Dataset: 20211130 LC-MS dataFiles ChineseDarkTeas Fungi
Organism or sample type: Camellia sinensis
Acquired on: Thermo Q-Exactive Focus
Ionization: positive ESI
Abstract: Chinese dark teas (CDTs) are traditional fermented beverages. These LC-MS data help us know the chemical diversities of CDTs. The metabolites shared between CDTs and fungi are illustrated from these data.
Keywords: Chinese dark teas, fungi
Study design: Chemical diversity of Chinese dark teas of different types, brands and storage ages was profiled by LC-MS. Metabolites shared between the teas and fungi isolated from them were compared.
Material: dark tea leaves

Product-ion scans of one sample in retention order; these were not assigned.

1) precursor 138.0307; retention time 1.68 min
s (> 20 %): 115.015 124.015 | m (5–20 %): 106.005 122.019 136.035 | w (≤ 5 %): 60.987 78.997 84.960 113.019 117.982 138.031

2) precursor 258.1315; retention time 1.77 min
s (> 20 %): 171.063 258.131 | m (5–20 %): 155.068 234.952 | w (≤ 5 %): 193.942 206.913 227.003 253.915

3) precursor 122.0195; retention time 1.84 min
s (> 20 %): 97.008 122.020 | m (5–20 %): 78.997 99.004 104.009 | w (≤ 5 %): 60.987 80.993 120.024

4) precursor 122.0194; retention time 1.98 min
s (> 20 %): 97.008 122.020 | m (5–20 %): 78.997 99.004 | w (≤ 5 %): 60.987 62.983 80.993 104.009 120.024

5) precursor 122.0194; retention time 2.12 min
s (> 20 %): 97.008 122.020 | m (5–20 %): 78.997 99.003 | w (≤ 5 %): 60.987 80.993 104.009

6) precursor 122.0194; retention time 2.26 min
s (> 20 %): 122.020 | m (5–20 %): 60.987 78.997 80.993 97.008 99.004 104.009 | w (≤ 5 %): 56.965 62.983

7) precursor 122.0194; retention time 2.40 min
s (> 20 %): 97.008 122.019 | m (5–20 %): 78.997 99.004 | w (≤ 5 %): 60.987 79.018 80.993 104.009 120.024

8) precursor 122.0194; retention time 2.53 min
s (> 20 %): 97.008 122.020 | m (5–20 %): 78.997 99.004 | w (≤ 5 %): 60.987 80.993 104.009

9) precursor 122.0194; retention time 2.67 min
s (> 20 %): 97.008 122.020 | m (5–20 %): 78.997 99.004 | w (≤ 5 %): 60.987 80.993 104.009

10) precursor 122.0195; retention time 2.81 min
s (> 20 %): 97.008 122.020 | m (5–20 %): 78.997 99.004 | w (≤ 5 %): 60.987 62.983 80.993 104.009

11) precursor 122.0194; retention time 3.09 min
s (> 20 %): 97.008 122.020 | m (5–20 %): 78.997 99.004 | w (≤ 5 %): 60.987 80.993 104.009

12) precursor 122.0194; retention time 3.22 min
s (> 20 %): 97.008 122.020 | m (5–20 %): 78.997 99.004 | w (≤ 5 %): 60.987 80.993 104.009 120.024

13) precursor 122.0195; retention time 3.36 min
s (> 20 %): 97.008 122.020 | m (5–20 %): 78.997 99.004 | w (≤ 5 %): 60.987 80.993 104.009 120.024

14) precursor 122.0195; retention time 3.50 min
s (> 20 %): 97.008 122.020 | m (5–20 %): 78.997 99.004 | w (≤ 5 %): 60.987 80.993 104.009 120.024

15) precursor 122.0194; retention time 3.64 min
s (> 20 %): 97.008 122.020 | m (5–20 %): 78.997 99.004 | w (≤ 5 %): 60.987 80.993 104.009

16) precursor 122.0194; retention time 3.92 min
s (> 20 %): 97.008 122.019 | m (5–20 %): 78.997 99.003 | w (≤ 5 %): 60.987 80.993 104.009 120.024

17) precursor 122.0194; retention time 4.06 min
s (> 20 %): 97.008 122.019 | m (5–20 %): 78.997 99.003 | w (≤ 5 %): 60.987 62.983 80.993 104.009

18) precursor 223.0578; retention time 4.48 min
s (> 20 %): 176.981 199.997 223.058 | m (5–20 %): 158.970 194.992 | w (≤ 5 %): 95.999 136.130 181.986 203.139

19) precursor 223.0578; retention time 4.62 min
s (> 20 %): 176.981 199.997 223.058 | m (5–20 %): 158.970 181.986 194.991 | w (≤ 5 %): 63.007 139.081 160.113 174.985

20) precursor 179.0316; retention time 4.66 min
s (> 20 %): 91.054 92.058 119.050 120.053 179.031 | m (5–20 %): 58.066

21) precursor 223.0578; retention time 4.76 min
s (> 20 %): 176.981 199.997 223.058 | m (5–20 %): 158.970 200.013 | w (≤ 5 %): 63.951 105.006

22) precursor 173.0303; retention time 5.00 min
s (> 20 %): 99.004 122.020 132.004 150.014 | m (5–20 %): 56.965 80.993 97.008 104.009 | w (≤ 5 %): 78.997 109.005 125.023 149.980

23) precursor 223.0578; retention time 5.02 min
s (> 20 %): 176.981 199.997 223.058 | m (5–20 %): 158.970 194.991 | w (≤ 5 %): 174.985 181.986

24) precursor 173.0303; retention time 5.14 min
s (> 20 %): 99.004 122.020 132.004 150.014 | m (5–20 %): 97.008 104.009 | w (≤ 5 %): 80.993 126.998 149.981

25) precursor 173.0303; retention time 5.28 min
s (> 20 %): 99.003 122.019 132.004 150.014 | m (5–20 %): 80.993 97.008 104.009 | w (≤ 5 %): 78.997 100.112 126.998 149.979

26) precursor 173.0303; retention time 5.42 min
s (> 20 %): 99.003 122.019 132.004 150.014 | m (5–20 %): 80.993 97.008 104.008 | w (≤ 5 %): 126.998

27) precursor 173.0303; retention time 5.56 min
s (> 20 %): 99.004 122.020 132.004 150.014 | m (5–20 %): 80.993 97.008 104.009 | w (≤ 5 %): 78.997 126.998

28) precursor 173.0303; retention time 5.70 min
s (> 20 %): 99.003 122.019 132.004 150.014 | m (5–20 %): 80.993 97.008 104.009

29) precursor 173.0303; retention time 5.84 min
s (> 20 %): 99.003 122.020 132.004 150.014 | m (5–20 %): 80.993 97.008 104.009 | w (≤ 5 %): 126.998 148.977

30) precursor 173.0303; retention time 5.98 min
s (> 20 %): 99.003 122.019 132.004 150.014 | m (5–20 %): 80.993 97.008 104.009 | w (≤ 5 %): 126.998 149.980 173.030
